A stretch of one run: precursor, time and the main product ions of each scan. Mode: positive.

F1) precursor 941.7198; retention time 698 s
941.7231 / 1000
939.7603 / 91
936.2950 / 87
898.9622 / 121
877.7360 / 82
799.5557 / 100
757.4066 / 92
749.5983 / 88
708.6231 / 147
707.6294 / 134
705.6160 / 84
679.6106 / 115
641.5624 / 91
601.5170 / 125
599.4951 / 95
598.1634 / 92
545.4196 / 98
463.1136 / 94
343.2924 / 121
294.1061 / 102
277.1810 / 140
272.9745 / 104

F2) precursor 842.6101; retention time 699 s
839.7015 / 81
801.2404 / 78
792.6548 / 79
780.5060 / 77
734.6689 / 73
730.6100 / 101
723.4708 / 117
713.5775 / 107
708.6509 / 220
707.6360 / 486
706.6353 / 1000
668.6362 / 114
604.3970 / 70
583.0173 / 72
577.4288 / 82
552.5269 / 72
547.3680 / 86
498.3913 / 87
480.0096 / 98
478.4058 / 87
365.1339 / 99
321.2404 / 109

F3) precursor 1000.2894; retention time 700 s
706.6232 / 97
482.9661 / 87
447.1112 / 97
430.0847 / 202
429.0858 / 593
415.0590 / 93
415.0300 / 235
372.0964 / 173
371.0998 / 324
360.0320 / 154
359.0191 / 105
357.0765 / 254
356.0706 / 242
355.0712 / 1000
342.0237 / 119
341.0134 / 188
299.0600 / 203
281.0503 / 204
239.0941 / 114
226.0399 / 88
225.0451 / 169
223.0628 / 328

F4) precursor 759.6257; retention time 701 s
759.6284 / 1000
757.6426 / 99
757.5814 / 104
757.4662 / 112
756.9805 / 93
718.5878 / 118
715.5803 / 92
531.0801 / 144
517.3708 / 92
475.0026 / 108
437.1982 / 146
363.1840 / 93
359.0294 / 99
353.3672 / 115
351.2510 / 174
341.0160 / 175
321.2553 / 144
299.0660 / 185
193.0824 / 101
189.1626 / 96
185.2202 / 112
184.0713 / 747

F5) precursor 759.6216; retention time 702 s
759.6235 / 1000
757.4648 / 111
741.5388 / 124
713.9572 / 121
704.6089 / 125
691.6177 / 101
690.6053 / 108
688.6070 / 135
617.5153 / 93
583.8874 / 97
474.9928 / 100
474.3368 / 94
417.2224 / 97
401.0070 / 104
369.1291 / 108
351.2433 / 418
346.2860 / 100
344.1091 / 87
336.1542 / 117
275.1205 / 146
239.0901 / 124
184.0667 / 223

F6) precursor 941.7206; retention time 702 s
941.7288 / 1000
939.8099 / 105
939.7077 / 152
939.3204 / 95
938.7102 / 98
879.7096 / 108
877.7234 / 162
875.7994 / 110
870.7217 / 116
844.7386 / 114
831.5087 / 107
707.6224 / 97
649.4335 / 123
641.0141 / 88
601.4374 / 90
576.4081 / 179
516.4240 / 120
509.2341 / 91
447.2830 / 105
397.2135 / 95
291.2108 / 107
239.0923 / 92

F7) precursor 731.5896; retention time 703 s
729.6870 / 320
729.6265 / 590
728.7261 / 590
728.5893 / 295
701.5929 / 410
695.0831 / 315
693.6406 / 320
692.9673 / 265
685.6129 / 290
676.6679 / 260
674.5239 / 320
662.6675 / 290
657.4618 / 490
546.9809 / 280
524.4591 / 490
517.8614 / 465
451.3986 / 335
445.4005 / 260
443.0898 / 295
320.2393 / 260
294.2154 / 545
293.2093 / 1000

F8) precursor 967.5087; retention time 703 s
965.7426 / 309
964.7294 / 116
911.5494 / 305
910.7125 / 129
910.5744 / 564
909.5499 / 1000
909.4022 / 120
871.5050 / 192
788.5241 / 134
751.6691 / 196
685.0236 / 155
676.3495 / 141
653.2543 / 176
632.2569 / 169
631.2552 / 543
557.2407 / 127
426.1773 / 196
390.1616 / 148
389.2396 / 138
366.1459 / 116
252.0865 / 129
186.1271 / 162

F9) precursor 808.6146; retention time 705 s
808.6261 / 67
806.5521 / 87
805.7966 / 100
768.2462 / 74
753.6578 / 71
752.6669 / 67
751.6602 / 218
750.6580 / 1000
721.2499 / 88
699.6275 / 68
630.3329 / 83
629.0043 / 67
622.4819 / 62
578.4657 / 83
534.2614 / 82
501.3209 / 63
490.2693 / 87
476.0035 / 74
448.3820 / 69
423.1898 / 65
312.3021 / 76
247.1253 / 101

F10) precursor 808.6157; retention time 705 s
808.6176 / 88
804.5512 / 113
759.5336 / 83
753.6649 / 387
752.6641 / 128
751.6537 / 869
750.6542 / 1000
748.4954 / 189
676.6344 / 84
625.5148 / 127
623.4984 / 105
567.4081 / 126
553.3782 / 92
543.2267 / 113
533.2629 / 115
527.3769 / 101
526.3262 / 115
505.2804 / 88
448.2936 / 96
406.3705 / 88
384.3175 / 115
269.2167 / 88

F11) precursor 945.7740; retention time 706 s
945.7704 / 1000
943.7716 / 206
943.6905 / 235
943.5472 / 144
941.7128 / 111
929.1649 / 194
878.8265 / 107
878.7698 / 135
875.7124 / 119
826.6185 / 116
750.6450 / 123
665.4641 / 156
655.4154 / 154
628.4009 / 107
598.2551 / 119
586.4308 / 173
450.1201 / 138
446.2531 / 121
347.2194 / 112
326.1454 / 125
276.2100 / 123
216.9227 / 151

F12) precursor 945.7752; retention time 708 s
945.7764 / 1000
943.6901 / 191
943.5423 / 70
923.7689 / 140
891.6958 / 101
889.7191 / 71
879.6806 / 97
877.7591 / 107
877.7197 / 94
856.5988 / 70
797.5636 / 76
775.5609 / 77
751.6439 / 66
745.7365 / 63
742.5012 / 99
736.1368 / 64
649.4015 / 83
508.9636 / 63
485.4627 / 110
462.7831 / 140
216.9186 / 144
215.1585 / 89

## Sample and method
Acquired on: maXis
Study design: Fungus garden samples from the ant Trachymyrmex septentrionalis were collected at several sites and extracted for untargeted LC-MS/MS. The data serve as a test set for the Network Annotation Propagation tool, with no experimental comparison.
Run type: blank
Method: C18 reversed phase, ESI, maXis Q-TOF
Title: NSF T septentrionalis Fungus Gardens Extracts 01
